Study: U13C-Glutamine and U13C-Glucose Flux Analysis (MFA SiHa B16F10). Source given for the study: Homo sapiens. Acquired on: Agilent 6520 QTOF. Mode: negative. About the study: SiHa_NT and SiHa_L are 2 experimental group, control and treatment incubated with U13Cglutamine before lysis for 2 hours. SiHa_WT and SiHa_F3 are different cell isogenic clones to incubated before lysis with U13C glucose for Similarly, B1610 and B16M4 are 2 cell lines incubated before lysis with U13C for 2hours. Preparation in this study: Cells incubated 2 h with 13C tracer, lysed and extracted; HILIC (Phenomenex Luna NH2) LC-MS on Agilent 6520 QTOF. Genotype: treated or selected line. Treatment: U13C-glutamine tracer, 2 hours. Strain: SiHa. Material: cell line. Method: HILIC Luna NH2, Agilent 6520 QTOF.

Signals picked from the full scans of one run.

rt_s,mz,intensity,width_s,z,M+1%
810,446.084,4.5e3,13,-,-
811,135.043,2.0e4,20,-,-
811,328.066,1.2e4,19,1,18
811,115.006,8.2e3,21,-,-
811,350.048,7.6e3,15,1,17
811,88.043,4.5e3,20,-,-
812,323.050,1.0e4,18,1,19
812,345.031,6.9e3,20,-,-
812,327.063,6.9e3,18,-,-
812,349.045,4.5e3,20,-,-
812,326.062,4.0e3,19,-,-
814,306.084,2.6e4,20,1,15
814,310.097,1.4e4,18,-,-
814,304.078,8.4e3,18,-,-
814,309.091,4.4e3,20,-,-
814,354.061,4.3e3,20,-,-
815,301.068,2.3e4,18,1,18
816,305.081,1.5e4,18,-,-
818,519.082,3.9e3,18,-,-
820,131.046,6.6e3,14,-,-
821,168.028,3.3e4,29,-,-
821,133.052,3.1e4,22,-,-
821,342.080,2.7e4,19,-,-
821,318.092,1.1e4,18,1,34
821,345.088,6.9e3,19,1,24
822,151.064,2.7e5,23,1,1
822,146.047,2.4e5,23,1,9
822,149.057,5.1e4,22,-,-
822,128.036,2.9e4,22,-,-
822,364.062,1.7e4,19,1,12
822,347.097,1.4e4,19,-,-
822,150.060,1.1e4,23,-,-
822,340.073,5.5e3,20,-,-
822,362.055,4.1e3,19,-,-
823,320.098,5.7e4,17,1,12
823,325.115,3.0e4,18,-,-
823,323.107,1.3e4,18,-,-
823,337.063,1.3e4,20,1,20
823,171.038,7.9e3,27,-,-
824,173.045,3.7e4,29,-,-
824,315.082,2.6e4,18,1,18
824,369.079,9.5e3,18,-,-
824,533.096,5.4e3,16,1,24
824,367.072,3.7e3,20,-,-
825,538.113,5.6e3,15,1,21
825,343.083,3.9e3,18,-,-
826,359.046,8.0e3,21,1,23
829,213.037,4.8e3,19,-,-
829,208.020,4.2e3,22,1,24
832,273.992,3.5e3,21,-,-
834,279.008,4.0e3,20,-,-
837,145.099,9.3e3,53,-,-
837,541.057,5.5e3,23,1,27
839,662.100,1.7e4,21,1,26
840,540.053,2.7e4,22,-,-
840,221.060,1.8e4,19,1,10
840,243.042,1.1e4,18,1,11
840,684.082,3.9e3,20,1,28
841,562.034,1.1e4,20,1,19
842,116.963,6.3e3,28,-,-
846,175.043,2.1e4,26,-,-
850,207.069,8.0e3,31,-,-
852,980.016,3.4e5,4,1,22
852,1040.038,1.1e5,3,1,27
852,805.985,7.9e4,4,1,16
852,119.036,6.9e4,4,-,-
852,966.000,4.3e4,4,-,-
852,955.970,2.1e4,3,-,-
852,982.994,1.7e4,4,-,-
852,188.939,8.9e3,24,-,-
852,957.968,6.6e3,6,-,-
853,194.940,4.7e3,25,-,-
854,154.947,2.0e4,23,-,-
857,172.958,3.1e4,25,-,-
857,122.968,6.4e3,24,-,-
861,207.075,6.3e3,6,-,-
861,122.977,5.0e3,8,-,-
864,194.941,3.9e3,6,-,-
867,1040.038,5.8e3,9,1,23
872,145.098,6.1e3,25,-,-
873,141.017,6.4e3,34,-,-
874,78.960,9.1e3,25,-,-
874,176.982,4.1e3,38,-,-
876,122.984,1.2e4,24,-,-
876,146.045,7.2e3,31,1,11
876,483.094,6.1e3,19,1,22
876,95.962,5.1e3,21,-,-
876,59.015,4.1e3,35,-,-
877,242.080,4.0e4,21,1,10
877,96.970,1.8e4,23,-,-
877,278.047,1.5e4,23,1,14
877,167.036,4.4e3,11,-,-
877,136.044,4.0e3,28,-,-
877,195.049,3.7e3,33,-,-
878,168.043,4.6e4,23,1,6
878,182.058,2.0e4,24,1,6
878,244.058,1.2e4,26,1,9
878,132.030,6.5e3,27,-,-
878,644.178,3.8e3,15,1,34
879,275.124,1.1e4,17,1,18
879,461.112,7.0e3,18,-,-
879,521.078,6.4e3,17,1,21
879,280.038,4.2e3,19,-,-
879,356.023,4.1e3,25,-,-
880,151.062,7.8e3,28,-,-
880,167.035,5.0e3,25,-,-
894,174.954,4.4e3,46,-,-
912,128.035,8.1e3,24,1,8
912,254.077,5.6e3,24,1,16
912,260.089,4.6e3,26,-,-
913,306.077,1.1e6,22,1,12
913,311.093,4.9e4,22,1,9
913,635.141,3.6e4,17,1,27
913,288.066,5.7e3,24,-,-
913,640.157,3.8e3,17,-,-
914,328.058,7.4e4,27,1,13
914,272.089,4.0e4,23,1,13
914,228.099,5.8e3,23,-,-
914,177.033,4.4e3,25,-,-
915,309.083,1.4e4,25,-,-
915,143.046,1.1e4,23,-,-
915,651.115,8.9e3,19,1,29
915,673.098,5.5e3,20,-,-
915,160.007,3.9e3,23,-,-
916,657.124,1.0e4,19,1,33
916,333.076,3.8e3,28,1,16
918,344.032,2.1e4,30,1,14
918,318.077,5.6e3,25,-,-
918,310.086,4.1e3,16,-,-
919,366.016,6.8e3,38,-,-
920,350.040,1.0e4,34,-,-
922,660.131,1.1e4,13,1,38
926,263.006,4.4e3,48,-,-
928,353.049,2.7e5,17,1,21
931,375.030,5.8e3,19,-,-
934,245.113,4.0e3,14,-,-
936,232.925,1.3e4,24,-,-
937,154.950,2.7e4,56,-,-
937,292.892,4.4e3,25,-,-
938,173.958,5.2e3,30,-,-
938,203.069,3.7e3,16,-,-
939,136.937,6.7e3,31,-,-
940,172.958,4.5e4,85,-,-
941,189.057,4.9e3,15,1,21
941,155.947,3.4e3,31,-,-
942,189.054,4.7e3,8,1,21
942,194.940,4.6e3,30,1,15
943,188.057,1.5e4,13,-,-
943,248.973,7.3e3,32,-,-
943,202.071,4.1e3,10,-,-
945,174.042,1.2e5,9,1,19
945,130.052,1.9e4,9,1,7
945,178.056,5.7e3,9,-,-
946,161.047,1.2e4,7,-,-
950,136.942,5.2e3,4,-,-
951,175.050,1.7e4,22,-,-
952,232.018,4.5e3,10,-,-
955,328.067,6.8e3,17,-,-
956,248.981,6.5e3,21,-,-
957,115.011,2.0e4,22,-,-
957,117.024,8.1e3,16,-,-
957,174.965,3.4e3,14,-,-
958,119.031,1.7e4,25,-,-
958,613.144,6.6e3,22,1,29
958,71.021,4.7e3,20,-,-
958,121.040,4.6e3,15,-,-
958,74.031,3.6e3,22,-,-
959,133.022,8.8e4,21,1,8
959,137.035,5.6e4,21,-,-
959,279.043,3.4e3,10,-,-
961,136.032,1.1e4,21,-,-
963,650.042,8.0e3,20,1,27
965,628.060,6.1e4,20,1,21
966,302.540,3.6e4,21,1,10
966,636.049,4.0e3,15,2,45
967,494.052,6.9e3,21,1,17
967,681.989,3.5e3,22,1,28
968,606.078,3.6e5,22,1,20
968,644.033,3.8e4,22,1,21
968,563.072,1.6e4,22,-,-
968,666.015,1.0e4,22,-,-
968,235.999,3.9e3,13,-,-
969,241.009,9.3e3,13,-,-
970,303.043,7.7e3,17,-,-
971,136.945,5.3e3,18,-,-
971,240.007,4.4e3,13,-,-
972,587.032,1.5e4,20,1,20
972,318.985,4.5e3,18,-,-
973,314.971,7.4e3,22,-,-
973,426.085,3.4e3,20,-,-
974,603.005,1.1e4,22,1,21
975,565.050,9.5e4,19,1,18
975,568.060,4.2e3,18,-,-
976,425.083,1.5e4,20,-,-
977,207.073,5.1e3,6,-,-
977,173.961,4.5e3,5,-,-
978,273.041,3.7e3,10,-,-
979,119.035,2.0e4,5,-,-
979,1040.037,6.2e3,5,1,32
979,966.003,3.5e3,7,1,81
980,216.981,7.8e3,7,-,-
980,252.914,6.3e3,8,1,13
981,289.035,4.2e3,16,-,-
981,118.944,4.0e3,16,-,-
981,404.044,3.6e3,12,-,-
983,259.022,1.5e4,16,-,-
983,288.951,6.3e3,12,-,-
983,273.037,3.4e3,10,-,-
984,274.894,3.5e3,19,-,-
985,354.046,4.6e3,21,-,-
986,290.870,3.5e3,13,-,-
988,248.974,5.7e3,78,-,-
990,323.029,6.3e3,20,-,-
993,121.030,5.2e3,18,-,-
994,165.020,4.8e3,16,-,-
996,346.056,1.5e4,21,1,16
1004,156.946,4.3e3,74,-,-
1006,116.962,4.6e3,52,-,-
1008,194.935,5.5e3,11,-,-
1010,671.081,4.2e3,21,1,29
1014,649.100,1.2e4,22,1,28
1015,611.144,5.3e4,23,1,27
1015,633.126,9.2e3,21,-,-
1016,616.160,5.8e3,22,1,26
1018,305.069,1.1e4,23,2,31
1021,272.090,4.4e3,32,-,-
1021,310.899,3.8e3,86,-,-
1022,306.077,6.0e4,53,-,-
1022,308.076,4.8e3,30,-,-
1022,370.021,3.8e3,19,-,-
1022,352.856,3.8e3,53,-,-
1025,307.079,8.8e3,27,-,-
1025,252.923,8.8e3,14,-,-
1025,263.006,7.3e3,20,1,18
1026,234.914,1.7e4,14,1,10
1026,312.890,9.2e3,11,-,-
1026,330.894,4.7e3,14,-,-
1026,196.917,3.9e3,12,-,-
1027,174.948,3.5e4,23,-,-
1027,294.883,5.1e3,19,-,-
1036,274.882,7.5e3,28,-,-
1036,159.893,4.0e3,22,-,-
1037,196.906,1.4e4,23,-,-
1038,176.896,2.4e4,21,-,-
1038,350.857,9.5e3,30,1,24
1039,177.896,4.9e3,21,-,-
1040,194.906,1.6e5,22,-,-
1040,272.882,4.4e4,25,1,23
1040,117.929,3.9e3,17,-,-
1042,195.906,2.5e4,23,-,-
1042,192.905,1.3e4,187,-,-
1043,116.929,2.8e4,21,-,-
1046,303.083,6.4e3,22,-,-
1065,236.863,4.6e3,170,-,-
1068,422.088,3.9e3,21,-,-
1071,176.898,4.3e3,7,-,-
1075,275.017,4.9e3,21,-,-
1081,616.981,4.5e3,18,-,-
1081,115.023,3.7e3,22,-,-
1082,205.036,6.0e3,20,1,11
1082,402.994,4.2e3,20,1,16
1083,111.009,6.6e3,20,-,-
1084,191.020,9.0e4,19,1,11
1084,579.026,1.3e4,21,1,20
1084,196.036,1.3e4,19,1,18
1084,270.931,3.8e3,41,-,-
1084,742.067,3.7e3,21,1,31
1085,194.030,1.2e4,19,-,-
1085,294.993,3.8e3,16,-,-
1086,195.033,3.7e4,20,-,-
1099,188.903,5.6e3,181,-,-
1102,114.927,5.3e3,199,-,-
1102,230.860,3.8e3,62,-,-
1102,270.927,3.6e3,11,-,-
1105,220.887,4.3e3,159,-,-
1109,132.937,1.1e4,278,-,-
1114,440.132,1.1e4,22,1,26
1114,248.870,5.4e3,183,-,-
1114,308.836,3.5e3,74,-,-
1115,402.011,5.6e3,20,-,-
1125,440.950,5.2e3,21,1,16
1125,230.860,3.5e3,112,-,-
1128,402.995,1.7e4,20,-,-
1133,346.055,3.7e3,21,1,21
1134,426.022,5.3e4,20,1,14
1134,448.003,5.0e3,20,1,18
1135,463.977,1.4e4,20,1,16
1135,503.998,3.7e3,20,1,20
1140,308.837,3.9e3,102,-,-
1152,270.930,4.0e3,49,-,-
1154,240.052,5.8e3,21,1,17
1155,395.973,4.1e3,19,-,-
1156,320.063,4.2e4,20,1,14
1156,302.052,2.5e4,20,1,17
1156,358.018,1.5e4,19,1,14
1156,342.044,5.3e3,18,1,14
1162,270.932,3.5e3,15,-,-
1171,338.989,4.3e3,22,-,-
1183,442.017,6.5e3,22,1,22
1184,270.881,9.9e3,409,-,-
1185,210.914,1.3e4,360,-,-
1190,270.930,4.2e3,18,-,-
1197,371.539,4.6e3,19,-,-
1197,212.911,4.0e3,251,-,-
1197,270.932,3.4e3,25,1,18
1201,286.912,4.0e3,29,-,-
1206,519.932,8.4e3,22,-,-
1209,402.010,7.3e3,23,-,-
1211,306.077,4.0e4,145,-,-
1212,481.976,1.8e4,24,-,-
1213,521.922,3.5e3,32,-,-
1216,558.874,5.7e3,28,1,20
1216,440.946,4.7e3,30,-,-
1216,195.907,4.2e3,167,-,-
1216,323.028,3.6e3,27,-,-
1216,424.976,3.5e3,29,-,-
1217,402.995,2.3e4,28,-,-
1217,504.943,7.9e3,27,-,-
1218,520.917,2.3e4,27,-,-
1218,449.104,4.3e3,20,1,24
1219,482.961,5.9e4,27,1,13
1219,542.905,5.9e3,28,-,-
1220,524.924,4.8e3,22,-,-
1220,485.972,4.6e3,26,1,18
1220,580.871,3.5e3,22,-,-
1221,158.926,4.6e3,35,-,-
1226,263.475,4.1e3,33,-,-
1227,581.900,9.6e3,38,1,20
1227,134.047,4.5e3,33,-,-
1230,427.024,6.1e3,35,-,-
1230,516.972,4.1e3,25,-,-
1230,661.912,3.9e3,30,1,34
1231,528.968,3.6e3,33,-,-
1232,505.988,1.5e5,32,1,14
1232,565.936,1.1e4,37,1,24
1233,543.943,5.4e4,34,1,15
1233,346.055,9.7e3,34,1,18
1233,603.909,5.6e3,32,-,-
1234,426.022,4.5e4,34,-,-
1234,527.967,1.9e4,35,-,-
1234,547.944,7.8e3,30,-,-
1234,448.002,5.8e3,40,-,-
1236,307.079,5.8e3,147,-,-
1245,214.913,3.7e3,88,1,19
1251,214.914,4.3e3,44,-,-
1287,521.983,1.6e4,23,-,-
1288,442.016,8.6e3,24,1,16
1290,559.938,4.7e3,21,-,-
1334,551.193,6.8e3,25,-,-
1341,551.697,3.9e3,24,2,34
1350,413.860,4.1e3,42,-,-
1368,194.936,7.2e3,62,-,-
1369,194.906,1.0e4,92,-,-
1369,442.870,3.8e3,297,-,-
1396,413.864,4.9e3,31,-,-
1399,441.872,5.3e3,305,-,-
1399,520.848,4.8e3,290,-,-
1400,258.921,2.0e4,381,-,-
1410,501.839,3.8e3,291,-,-
1413,380.905,5.1e3,303,-,-
1414,439.876,7.1e3,309,-,-
1415,577.819,7.0e3,295,-,-
1416,440.872,1.5e4,317,-,-
1416,517.852,8.0e3,301,-,-
1417,259.921,4.4e3,303,-,-
1421,257.925,5.4e3,349,-,-
1424,518.849,1.7e4,300,-,-
1425,578.816,1.5e4,297,-,-
1425,500.839,9.5e3,300,-,-
1430,194.934,6.3e3,52,-,-
1432,413.862,4.9e3,16,-,-
1436,519.849,7.0e3,288,-,-
1436,596.816,4.1e3,178,1,48
1442,580.814,5.2e3,298,-,-
1446,339.897,3.6e3,310,-,-
1456,413.861,4.5e3,15,-,-
1456,682.790,3.8e3,270,-,-
1461,499.842,4.3e3,293,-,-
1471,413.856,4.6e3,10,-,-
1486,194.905,5.7e3,14,-,-
1487,194.936,5.7e3,14,-,-
1487,413.854,4.5e3,7,-,-
1499,186.974,4.2e3,308,1,16
1500,416.873,4.3e3,267,-,-
1509,194.905,6.1e3,46,-,-
1509,399.863,4.1e3,310,-,-
1511,656.792,6.0e3,281,-,-
1512,194.935,5.9e3,25,-,-
1539,398.863,1.6e4,330,-,-
1541,194.936,5.8e3,20,-,-
1544,638.783,5.4e3,290,-,-
1546,533.812,5.1e3,302,-,-
1547,534.809,2.0e4,318,-,-
1547,536.807,6.7e3,310,-,-
1548,456.832,1.8e4,323,-,-
1551,476.840,1.4e4,319,1,30
1552,396.865,6.9e4,332,-,-
1553,137.937,3.7e3,354,-,-
1554,155.947,1.4e4,417,-,-
1555,473.845,1.3e4,319,-,-
